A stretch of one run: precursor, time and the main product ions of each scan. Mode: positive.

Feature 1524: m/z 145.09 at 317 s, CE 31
'85.12': 100; '86.18': 6; '103.17': 6; '127.06': 48

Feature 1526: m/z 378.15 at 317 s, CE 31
'144.51': 6; '145.16': 19; '215.84': 3; '216.76': 15; '288.31': 4; '288.99': 28; '360.88': 100

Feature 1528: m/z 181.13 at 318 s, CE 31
'116.08': 7; '132.26': 5; '133.16': 61; '134.14': 100; '135.13': 26; '149.02': 5; '162.07': 4; '163.09': 8

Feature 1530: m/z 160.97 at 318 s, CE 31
'114.14': 4; '117.07': 6; '118.18': 9; '119.18': 4; '128.18': 14; '129.03': 100; '133.09': 4; '141.98': 5; '143.07': 13; '144.11': 3

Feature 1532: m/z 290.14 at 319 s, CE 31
'215.00': 4; '228.20': 3; '229.17': 4; '243.14': 5; '245.11': 4; '255.23': 5; '257.07': 10; '258.07': 5; '259.05': 5; '261.14': 4; '271.15': 20; '272.30': 27; '273.04': 100; '280.75': 5

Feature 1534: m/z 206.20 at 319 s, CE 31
'191.16': 100

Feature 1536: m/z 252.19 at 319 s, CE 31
'177.14': 4; '180.09': 3; '191.06': 6; '207.12': 4; '209.14': 7; '223.07': 100; '224.02': 12; '225.15': 5; '233.21': 14; '234.21': 10

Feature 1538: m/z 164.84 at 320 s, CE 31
'118.09': 4; '131.99': 30; '132.97': 100; '133.95': 6; '137.15': 3; '146.04': 3; '147.15': 4

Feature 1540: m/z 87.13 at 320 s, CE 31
'55.09': 100; '57.15': 10; '69.08': 74

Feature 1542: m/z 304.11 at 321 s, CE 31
'189.11': 13; '193.01': 10; '201.23': 9; '205.25': 9; '215.13': 11; '217.21': 11; '218.24': 14; '229.11': 22; '243.07': 13; '245.10': 15; '247.20': 10; '255.11': 10; '257.04': 30; '258.96': 31; '260.05': 11; '261.02': 11; '267.32': 13; '271.03': 62; '272.04': 25; '273.07': 35; '275.12': 25; '277.09': 8; '285.12': 100; '286.22': 35; '286.98': 59; '288.12': 14; '289.10': 14; '290.00': 11

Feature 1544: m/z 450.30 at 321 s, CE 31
'144.98': 22; '216.13': 3; '216.77': 10; '288.90': 38; '360.90': 8; '432.94': 100

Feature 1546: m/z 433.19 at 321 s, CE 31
'144.67': 21; '216.10': 11; '217.13': 11; '284.27': 16; '289.12': 9; '323.40': 14; '347.34': 13; '351.64': 10; '371.97': 28; '373.03': 57; '376.80': 9; '385.16': 10; '386.37': 31; '387.31': 14; '388.15': 19; '389.30': 27; '390.53': 29; '396.07': 15; '400.79': 14; '401.39': 69; '403.14': 38; '405.21': 34; '413.87': 34; '415.14': 100; '418.90': 11; '422.83': 16; '423.87': 18; '433.45': 23

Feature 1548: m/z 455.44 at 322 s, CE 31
'145.16': 4; '216.80': 7; '218.59': 8; '259.19': 9; '289.57': 24; '290.40': 10; '308.44': 12; '343.49': 19; '344.87': 33; '364.62': 11; '384.61': 9; '393.28': 5; '423.55': 4; '436.87': 100; '449.28': 22; '455.49': 47

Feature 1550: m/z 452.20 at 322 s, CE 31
'144.93': 12; '146.02': 5; '216.63': 6; '217.57': 7; '288.93': 16; '289.95': 24; '361.20': 4; '361.97': 5; '433.37': 18; '434.02': 100; '435.07': 10

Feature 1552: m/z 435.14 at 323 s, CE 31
'196.97': 31; '275.20': 30; '287.38': 14; '316.95': 16; '321.51': 16; '354.17': 13; '360.97': 15; '364.16': 13; '374.08': 13; '374.84': 29; '375.51': 13; '377.07': 20; '379.24': 38; '388.26': 18; '389.61': 17; '390.78': 35; '402.15': 27; '403.22': 79; '403.92': 62; '405.22': 26; '406.18': 16; '407.41': 46; '410.08': 19; '416.20': 52; '417.25': 100; '419.04': 22; '421.64': 13; '435.23': 19

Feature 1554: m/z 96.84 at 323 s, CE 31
'55.12': 11; '68.15': 9; '69.16': 100; '79.19': 52

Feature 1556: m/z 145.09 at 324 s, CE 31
'85.10': 100; '86.15': 6; '99.17': 4; '101.05': 5; '103.11': 5; '127.01': 54

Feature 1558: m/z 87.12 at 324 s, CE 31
'55.15': 100; '57.12': 10; '69.07': 85

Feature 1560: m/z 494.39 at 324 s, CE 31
'184.18': 34; '476.29': 100; '477.27': 3

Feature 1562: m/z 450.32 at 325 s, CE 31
'145.05': 16; '216.03': 5; '216.83': 9; '288.90': 35; '360.96': 8; '432.92': 100

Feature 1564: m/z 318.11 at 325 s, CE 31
'163.17': 10; '175.16': 15; '177.07': 9; '189.08': 14; '205.13': 15; '217.25': 12; '243.09': 23; '245.22': 14; '247.19': 16; '257.07': 27; '259.29': 17; '261.29': 17; '267.03': 9; '271.08': 36; '273.06': 13; '274.75': 21; '285.10': 84; '286.13': 11; '287.17': 18; '288.17': 12; '289.21': 31; '290.16': 11; '291.10': 19; '299.09': 100; '300.15': 30; '301.28': 25; '302.39': 16; '318.20': 11

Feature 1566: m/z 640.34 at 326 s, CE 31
'287.31': 4; '375.26': 5; '419.33': 3; '513.33': 11; '538.35': 9; '553.37': 16; '554.47': 6; '556.22': 75; '578.80': 6; '583.39': 7; '586.42': 10; '603.62': 6; '604.25': 38; '621.57': 10; '622.19': 100

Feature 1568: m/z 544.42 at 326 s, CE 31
'184.06': 32; '526.38': 100; '527.39': 4

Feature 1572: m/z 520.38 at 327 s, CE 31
'177.13': 6; '184.07': 32; '502.36': 100; '503.28': 3

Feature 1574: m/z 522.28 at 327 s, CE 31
'215.94': 4; '216.79': 12; '288.37': 9; '288.98': 41; '360.41': 4; '361.10': 9; '432.92': 11; '503.49': 3; '505.02': 100

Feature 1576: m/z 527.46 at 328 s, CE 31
'292.63': 12; '337.16': 12; '455.59': 44; '482.54': 20; '495.38': 10; '501.89': 24; '508.92': 100; '509.80': 20; '510.59': 7; '516.34': 43; '527.53': 71

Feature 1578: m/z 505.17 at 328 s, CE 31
'187.21': 15; '253.12': 11; '272.66': 25; '325.28': 11; '375.43': 27; '403.24': 16; '406.62': 14; '443.45': 33; '445.33': 22; '446.59': 30; '450.55': 16; '457.27': 12; '459.40': 36; '461.46': 27; '463.27': 13; '472.95': 100; '474.06': 16; '475.19': 73; '476.13': 16; '477.27': 28; '478.01': 20; '478.64': 15; '486.37': 36; '487.30': 62; '489.93': 20; '494.02': 26; '503.11': 25; '504.88': 14

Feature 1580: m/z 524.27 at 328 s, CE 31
'216.42': 6; '217.04': 5; '217.79': 5; '288.96': 20; '289.95': 25; '360.85': 7; '361.94': 8; '433.05': 4; '434.01': 10; '505.38': 25; '506.07': 100; '507.03': 6

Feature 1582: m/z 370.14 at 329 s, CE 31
'243.21': 12; '261.24': 42; '335.31': 15; '353.17': 100

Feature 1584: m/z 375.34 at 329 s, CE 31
'181.08': 16; '212.09': 11; '237.22': 20; '242.41': 16; '244.74': 15; '259.15': 10; '274.34': 11; '284.61': 10; '289.33': 11; '295.36': 14; '301.40': 28; '302.21': 22; '321.24': 30; '325.13': 21; '329.24': 32; '331.42': 26; '333.50': 20; '339.21': 29; '340.18': 34; '342.27': 23; '343.17': 53; '345.31': 20; '349.94': 15; '352.03': 10; '356.14': 18; '357.25': 100; '358.57': 21; '365.53': 36

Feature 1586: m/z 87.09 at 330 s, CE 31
'55.08': 100; '57.08': 9; '69.09': 78

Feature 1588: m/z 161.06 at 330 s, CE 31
'128.98': 100; '143.03': 5

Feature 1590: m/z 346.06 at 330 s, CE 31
'285.05': 5; '311.20': 25; '313.00': 10; '329.07': 100

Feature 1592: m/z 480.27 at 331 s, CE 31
'339.28': 100; '462.15': 3

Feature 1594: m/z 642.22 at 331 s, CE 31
'540.43': 7; '558.27': 71; '588.25': 12; '605.57': 5; '606.30': 45; '623.57': 7; '624.20': 100

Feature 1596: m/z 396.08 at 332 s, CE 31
'131.02': 4; '134.18': 13; '135.25': 8; '153.11': 41; '223.12': 6; '235.23': 4; '264.86': 25; '269.25': 13; '282.15': 4; '287.23': 66; '292.57': 7; '310.09': 6; '321.54': 8; '322.56': 9; '323.53': 9; '324.43': 11; '339.23': 8; '349.18': 7; '350.48': 8; '353.10': 4; '361.57': 8; '363.14': 32; '364.17': 10; '365.32': 8; '366.70': 8; '377.07': 36; '378.19': 18; '379.33': 100

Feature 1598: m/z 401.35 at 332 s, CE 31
'157.12': 4; '199.28': 7; '217.15': 5; '234.44': 11; '261.26': 19; '270.44': 5; '279.02': 20; '286.08': 4; '288.08': 7; '289.19': 4; '297.18': 16; '306.54': 6; '310.72': 8; '324.68': 8; '338.04': 7; '340.09': 7; '343.51': 15; '347.64': 4; '350.99': 5; '356.99': 7; '360.60': 13; '368.60': 11; '369.21': 10; '371.15': 12; '383.19': 100; '384.00': 26; '384.82': 19; '392.48': 7

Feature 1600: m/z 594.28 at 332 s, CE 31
'216.65': 14; '288.30': 10; '289.06': 65; '360.89': 25; '432.18': 6; '433.05': 18; '504.84': 15; '576.39': 14; '577.05': 100

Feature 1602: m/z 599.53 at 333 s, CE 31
'220.98': 10; '288.28': 5; '289.90': 19; '291.33': 6; '293.10': 9; '297.23': 7; '323.97': 9; '326.98': 6; '331.39': 11; '363.11': 5; '364.67': 11; '417.59': 9; '431.39': 5; '434.19': 6; '440.99': 8; '478.07': 9; '482.58': 5; '507.73': 5; '510.26': 9; '527.58': 21; '550.34': 5; '566.55': 23; '567.27': 7; '571.10': 7; '580.76': 100; '581.55': 19; '582.30': 16; '599.66': 56

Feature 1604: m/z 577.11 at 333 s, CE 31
'253.16': 7; '265.13': 20; '293.92': 8; '312.04': 10; '425.05': 24; '433.43': 8; '453.18': 10; '467.20': 8; '473.29': 10; '493.31': 7; '501.72': 12; '514.55': 8; '516.11': 7; '517.14': 25; '520.44': 34; '522.35': 7; '531.13': 14; '533.25': 15; '536.28': 7; '543.37': 9; '545.30': 30; '549.94': 16; '557.46': 15; '558.60': 9; '559.88': 12; '566.03': 10; '575.51': 100; '577.07': 8

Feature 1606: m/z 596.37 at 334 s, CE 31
'216.89': 9; '288.23': 4; '288.97': 33; '289.91': 31; '360.97': 13; '362.02': 12; '432.91': 8; '433.96': 17; '505.20': 8; '506.01': 12; '577.44': 35; '578.10': 100; '579.08': 7

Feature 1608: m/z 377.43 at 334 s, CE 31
'121.26': 10; '131.21': 4; '135.15': 6; '163.20': 7; '173.38': 11; '195.09': 5; '209.10': 8; '211.35': 6; '219.22': 7; '225.31': 4; '233.24': 16; '245.49': 8; '264.33': 10; '267.24': 4; '291.32': 4; '297.44': 5; '307.15': 8; '308.52': 5; '313.21': 4; '326.60': 5; '327.27': 8; '341.31': 36; '345.28': 56; '346.37': 10; '354.43': 10; '359.11': 100; '360.29': 27; '377.50': 7

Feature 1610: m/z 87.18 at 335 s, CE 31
'55.08': 100; '57.15': 10; '69.12': 68

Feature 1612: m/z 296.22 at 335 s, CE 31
'243.18': 8; '261.15': 13; '279.20': 100

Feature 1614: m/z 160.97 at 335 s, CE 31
'117.13': 3; '128.28': 8; '129.03': 100; '143.14': 6

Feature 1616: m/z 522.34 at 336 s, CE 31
'215.76': 3; '216.71': 10; '288.27': 7; '288.94': 40; '360.81': 14; '432.35': 4; '433.12': 9; '489.21': 8; '503.51': 8; '504.38': 27; '505.00': 100; '522.73': 4

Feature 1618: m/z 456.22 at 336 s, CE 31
'439.10': 100

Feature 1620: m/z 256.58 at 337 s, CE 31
'74.10': 5; '83.18': 7; '88.09': 99; '89.16': 5; '95.10': 7; '97.10': 9; '100.00': 7; '102.09': 100; '107.10': 7; '116.14': 41; '117.21': 5; '130.10': 24; '135.16': 6; '144.11': 15; '158.23': 15; '172.24': 16; '186.18': 13; '200.17': 13; '213.01': 9; '214.26': 10; '224.13': 6; '225.02': 9; '229.17': 7; '237.17': 6; '238.17': 12; '239.21': 17; '242.22': 11; '256.28': 85

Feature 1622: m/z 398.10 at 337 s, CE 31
'269.42': 12; '271.21': 15; '277.14': 14; '293.32': 12; '308.52': 14; '309.30': 24; '311.24': 13; '321.39': 18; '323.23': 14; '325.26': 17; '335.96': 12; '337.04': 22; '339.09': 24; '341.21': 13; '349.10': 13; '351.12': 15; '354.00': 12; '356.22': 13; '361.26': 11; '365.25': 100; '366.46': 44; '367.33': 26; '369.18': 17; '371.10': 30; '379.28': 68; '380.37': 40; '381.31': 25; '398.26': 18

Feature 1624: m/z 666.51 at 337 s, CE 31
'216.74': 14; '288.37': 15; '289.04': 69; '359.95': 4; '360.80': 30; '431.25': 26; '432.17': 6; '433.00': 31; '504.49': 15; '505.22': 14; '575.92': 4; '576.91': 14; '648.44': 18; '649.11': 100

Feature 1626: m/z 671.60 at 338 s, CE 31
'189.35': 13; '289.95': 12; '290.93': 15; '299.21': 24; '335.17': 12; '341.30': 29; '343.36': 15; '359.09': 18; '363.15': 21; '363.96': 19; '367.30': 41; '369.40': 27; '372.93': 22; '401.94': 47; '415.34': 13; '417.30': 12; '435.56': 14; '454.42': 14; '508.52': 18; '563.99': 16; '597.05': 14; '599.64': 22; '621.25': 13; '624.60': 12; '638.42': 42; '639.51': 16; '640.55': 51; '652.92': 100

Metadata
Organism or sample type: Rattus norvegicus
MS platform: Thermo Q Exactive Orbitrap
Material: brain tissue
Method: positive mode, reversed phase C18-PFP
Sample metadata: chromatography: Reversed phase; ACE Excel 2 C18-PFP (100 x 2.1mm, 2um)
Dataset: Cocaine administration and withdrawal
